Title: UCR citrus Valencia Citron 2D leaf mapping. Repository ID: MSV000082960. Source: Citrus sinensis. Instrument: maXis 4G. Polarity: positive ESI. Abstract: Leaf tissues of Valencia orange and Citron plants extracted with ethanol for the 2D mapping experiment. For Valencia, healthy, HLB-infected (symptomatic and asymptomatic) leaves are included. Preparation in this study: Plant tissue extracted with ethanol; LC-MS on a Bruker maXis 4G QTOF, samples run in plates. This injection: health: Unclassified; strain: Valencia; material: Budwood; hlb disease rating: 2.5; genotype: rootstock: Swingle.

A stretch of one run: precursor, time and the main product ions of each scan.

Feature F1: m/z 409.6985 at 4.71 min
409.6992 100, 130.0649 16, 395.7020 6, 360.1901 4, 387.7126 3,
345.1685 3, 346.1798 3, 374.1826 2, 362.1194 2, 365.6803 2,
396.1982 2, 332.1779 2, 345.6765 2, 344.1405 2, 179.0767 2,
284.1372 2, 115.0596 1, 381.2120 1, 267.0798 1, 338.1555 1,
341.1459 1, 358.6588 1, 364.6896 1, 265.1309 1, 314.1429 1,
338.0850 1, 319.6571 1, 368.1743 1

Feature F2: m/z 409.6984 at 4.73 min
409.6983 100, 130.0648 8, 374.1806 4, 360.1834 3, 395.6997 3,
347.1680 2, 345.1664 2, 360.6820 2, 213.1089 1, 331.6711 1,
131.0645 1, 402.7079 1, 260.1110 1, 86.0962 1, 313.1022 1,
389.1790 1, 374.6750 1, 170.0616 1, 258.1146 1, 337.1705 1,
339.1619 1, 403.7134 1, 242.0847 1, 345.6775 1, 359.2466 1,
365.0855 1, 380.7024 1, 386.1899 1

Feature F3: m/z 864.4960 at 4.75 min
864.4889 100, 337.1867 49, 620.3822 31, 450.2793 24, 245.1252 21,
581.3082 19, 217.1322 17, 309.1862 16, 521.3005 15, 765.4402 15,
819.3964 14, 167.1184 14, 803.4291 13, 283.1766 13, 409.7075 13,
342.1752 12, 218.1358 12, 621.3629 12, 195.1131 11, 266.1249 11,
422.2679 11, 169.1009 11, 493.3060 10, 485.2507 10, 694.3908 10,
621.3950 10, 802.4029 9, 240.1306 9

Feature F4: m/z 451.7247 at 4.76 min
451.7246 100, 437.7230 16, 438.2418 7, 352.6745 7, 217.1237 6,
443.7315 6, 248.9359 5, 299.1569 5, 400.2166 5, 325.2321 5,
245.1210 5, 312.1287 5, 395.2180 5, 310.1451 5, 423.7237 5,
296.1287 4, 363.0738 4, 445.2077 4, 84.9627 4, 265.9529 4,
318.0875 4, 428.1431 4, 221.9689 4, 231.1054 4, 388.6903 4,
359.6517 4, 385.1884 4, 424.1940 4

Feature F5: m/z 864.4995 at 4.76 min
864.5003 100, 521.3080 31, 337.1863 30, 450.2727 23, 581.2987 22,
765.4413 17, 240.1339 15, 620.3837 14, 422.2762 12, 593.3880 12,
621.3864 11, 266.1464 10, 238.1634 10, 493.3187 10, 169.0950 10,
212.1412 10, 309.1954 9, 337.1148 9, 195.1104 9, 396.2748 8,
217.1346 8, 408.2237 8, 840.3170 8, 726.2015 7, 837.5213 7,
245.1332 6, 191.1461 6, 312.2543 6

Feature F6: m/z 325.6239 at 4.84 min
271.0978 100, 282.0984 80, 302.0937 56, 205.0569 51, 293.0872 45,
95.0119 42, 203.0311 42, 259.0945 38, 194.0825 35, 297.1100 35,
191.0340 34, 243.0951 33, 216.0704 29, 239.0803 29, 127.9980 28,
115.9795 27, 288.9750 27, 317.1214 27, 189.0523 26, 196.0529 26,
244.0082 26, 211.0736 25, 211.0032 24, 255.0469 24, 97.9924 23,
122.9481 23, 140.9697 23, 180.0159 23

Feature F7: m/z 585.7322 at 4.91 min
585.7257 100, 130.0671 48, 514.2148 16, 514.7170 14, 580.2335 13,
435.8339 12, 159.0948 12, 259.0990 10, 298.1414 10, 414.1853 10,
436.1535 10, 423.1711 9, 198.9543 9, 362.1652 9, 230.8043 8,
289.1195 8, 366.1433 8, 512.1951 8, 577.2368 8, 379.8428 8,
524.2134 8, 563.7577 8, 170.0615 8, 463.1964 8, 179.0471 7,
552.7610 7, 144.9848 7, 353.1075 7

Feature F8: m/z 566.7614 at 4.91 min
159.0916 100, 337.1024 38, 338.1088 34, 229.1213 29, 86.0923 21,
138.0986 20, 170.0587 17, 207.0679 15, 207.1119 15, 221.0562 15,
209.1178 14, 364.9910 12, 172.0767 12, 487.0000 12, 222.0745 12,
283.1061 12, 429.1640 12, 505.2772 12, 416.2334 11, 244.8911 10,
439.2162 10, 179.0039 9, 458.7257 9, 351.1533 9, 201.1207 9,
287.1375 9, 452.7016 9, 160.0949 8

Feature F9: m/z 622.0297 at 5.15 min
622.0267 100, 540.0112 16, 540.1039 9, 290.9300 9, 248.9715 9,
455.9911 9, 287.1852 8, 489.2249 8, 351.9580 7, 397.0944 7,
469.2003 7, 246.9253 7, 477.9963 7, 283.9628 6, 334.9401 6,
267.1678 6, 465.7559 6, 204.9787 6, 524.1910 6, 478.9300 6,
134.9991 6, 228.9111 6, 325.0165 6, 371.0045 6, 179.0868 5,
245.9313 5, 325.9229 5, 361.8805 5

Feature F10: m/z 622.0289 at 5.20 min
622.0227 100, 331.9565 13, 413.9785 13, 365.1380 10, 190.9837 9,
245.9368 8, 558.0107 8, 533.8090 8, 527.9542 7, 269.9285 7,
128.9471 7, 477.9550 7, 532.0724 7, 146.0902 6, 509.1102 6,
186.9589 6, 161.1108 6, 457.9734 6, 271.9261 5, 500.0391 5,
202.9785 5, 333.0048 5, 373.9651 5, 473.1042 5, 485.8477 5,
573.1102 5, 231.9119 5, 248.9844 5

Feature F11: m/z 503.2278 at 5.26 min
503.2229 100, 383.1822 50, 441.2265 43, 161.0612 33, 459.2386 29,
423.2198 27, 333.1493 21, 384.1876 21, 467.2117 18, 337.1741 17,
475.0493 16, 424.2296 15, 339.1992 15, 391.1670 15, 175.1262 14,
285.1153 14, 331.1305 14, 265.1196 13, 477.0696 13, 251.1071 13,
133.0674 13, 199.1112 12, 461.2400 12, 220.0811 12, 281.1553 12,
131.0813 11, 161.0369 11, 279.8214 11

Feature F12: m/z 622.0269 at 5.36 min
622.0261 100, 475.9965 15, 393.9707 13, 331.9518 10, 365.1354 8,
387.1417 8, 316.9598 8, 494.0129 7, 191.0434 7, 538.9595 6,
267.1440 6, 438.1070 6, 525.0595 6, 248.8978 6, 259.1300 6,
352.9414 6, 287.9465 6, 516.8588 6, 194.0340 6, 246.9247 6,
273.0277 5, 413.9832 5, 541.0176 5, 206.9661 5, 338.1054 5,
546.7766 5, 232.9160 5, 418.1520 5
